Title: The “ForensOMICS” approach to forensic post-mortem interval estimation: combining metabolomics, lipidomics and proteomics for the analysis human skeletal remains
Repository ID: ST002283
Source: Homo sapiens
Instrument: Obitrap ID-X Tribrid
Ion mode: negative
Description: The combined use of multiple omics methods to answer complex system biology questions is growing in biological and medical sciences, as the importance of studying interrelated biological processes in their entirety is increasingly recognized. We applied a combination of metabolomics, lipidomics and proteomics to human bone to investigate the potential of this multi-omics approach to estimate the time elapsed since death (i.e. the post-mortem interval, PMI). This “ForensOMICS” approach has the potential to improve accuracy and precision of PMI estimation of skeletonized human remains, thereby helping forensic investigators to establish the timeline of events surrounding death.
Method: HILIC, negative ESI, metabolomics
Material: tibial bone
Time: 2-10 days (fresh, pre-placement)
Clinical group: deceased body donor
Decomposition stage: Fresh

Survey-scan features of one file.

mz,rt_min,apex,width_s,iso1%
909.661,8.56,7.5e4,8,57
676.517,8.56,6.2e4,6,-
359.260,8.56,5.8e4,8,-
424.909,8.56,5.6e4,31,-
790.403,8.56,5.4e4,13,68
767.577,8.56,5.4e4,21,-
938.630,8.56,4.9e4,3,-
868.650,8.56,4.9e4,21,-
905.667,8.56,4.7e4,5,66
833.451,8.56,4.2e4,19,-
701.445,8.56,3.5e4,5,-
994.703,8.56,3.4e4,11,-
406.305,8.56,3.3e4,6,-
611.381,8.56,3.1e4,25,-
932.683,8.56,3.0e4,9,-
688.389,8.57,1.5e5,75,-
686.426,8.57,1.3e5,64,40
943.721,8.57,1.3e5,4,47
564.533,8.57,1.3e5,4,47
741.565,8.57,1.1e5,9,-
1011.708,8.57,1.1e5,28,64
706.528,8.57,6.4e4,7,-
1177.083,8.57,6.3e4,2,-
1037.721,8.57,6.1e4,5,-
477.341,8.57,5.0e4,44,-
832.449,8.57,4.8e4,36,-
690.390,8.57,4.1e4,87,-
749.590,8.57,3.5e4,5,-
937.626,8.57,3.5e4,16,-
824.543,8.57,3.4e4,6,-
858.716,8.57,3.2e4,5,-
1073.744,8.58,4.9e4,16,-
644.459,8.58,3.6e4,4,-
852.654,8.59,1.0e5,5,44
1030.722,8.59,7.6e4,13,-
811.568,8.59,6.2e4,10,60
954.695,8.59,3.5e4,2,-
960.755,8.60,6.9e4,9,-
897.699,8.61,1.4e5,8,56
840.625,8.62,9.6e4,13,-
826.638,8.62,8.5e4,5,46
1101.694,8.62,4.4e4,44,-
979.628,8.63,8.9e4,5,56
849.667,8.63,7.7e4,4,48
881.628,8.63,5.0e4,19,-
492.896,8.63,4.7e4,30,-
973.611,8.63,4.4e4,5,62
783.631,8.63,4.3e4,5,-
915.692,8.63,3.6e4,17,-
1047.619,8.63,3.1e4,4,-
957.706,8.65,1.1e5,9,47
855.610,8.65,5.7e4,16,63
728.602,8.65,4.8e4,6,-
819.595,8.65,3.5e4,8,-
1079.695,8.65,3.1e4,11,-
751.606,8.66,1.3e5,5,52
652.542,8.66,1.1e5,8,-
803.637,8.66,1.0e5,7,62
1019.710,8.66,5.1e4,8,-
653.545,8.67,1.4e5,6,39
1047.729,8.67,1.3e5,30,73
1033.711,8.67,1.1e5,30,-
758.612,8.67,9.2e4,6,-
750.531,8.67,6.4e4,4,77
882.628,8.67,5.3e4,12,-
1127.714,8.67,4.7e4,27,62
926.658,8.67,3.7e4,7,-
776.547,8.67,3.1e4,6,63
759.613,8.68,1.1e5,8,41
917.667,8.68,8.7e4,7,-
733.438,8.68,7.8e4,44,39
737.590,8.68,7.1e4,5,54
356.279,8.68,5.4e4,5,-
908.645,8.68,4.8e4,15,-
947.598,8.68,4.5e4,5,-
1075.762,8.68,4.4e4,27,78
757.615,8.68,4.2e4,5,-
752.409,8.68,3.9e4,44,-
697.407,8.68,3.6e4,40,-
1062.746,8.68,3.5e4,19,-
1063.713,8.68,3.5e4,7,-
854.641,8.68,3.2e4,6,-
682.508,8.68,3.2e4,15,-
1003.703,8.69,1.1e5,35,-
679.560,8.69,8.9e4,9,55
632.487,8.69,7.5e4,5,-
953.613,8.69,6.5e4,5,-
1103.704,8.69,3.6e4,21,-
773.376,8.69,3.6e4,21,-
739.534,8.69,3.1e4,11,-
869.671,8.70,7.4e4,6,79
1142.729,8.70,3.4e4,4,-
1081.712,8.70,3.1e4,7,-
678.557,8.71,1.1e5,9,-
1064.716,8.71,3.0e4,10,-
763.607,8.72,1.4e5,6,50
977.685,8.72,9.4e4,6,70
705.576,8.72,5.3e4,8,-
545.313,8.72,5.2e4,22,-
1036.728,8.72,5.1e4,17,-
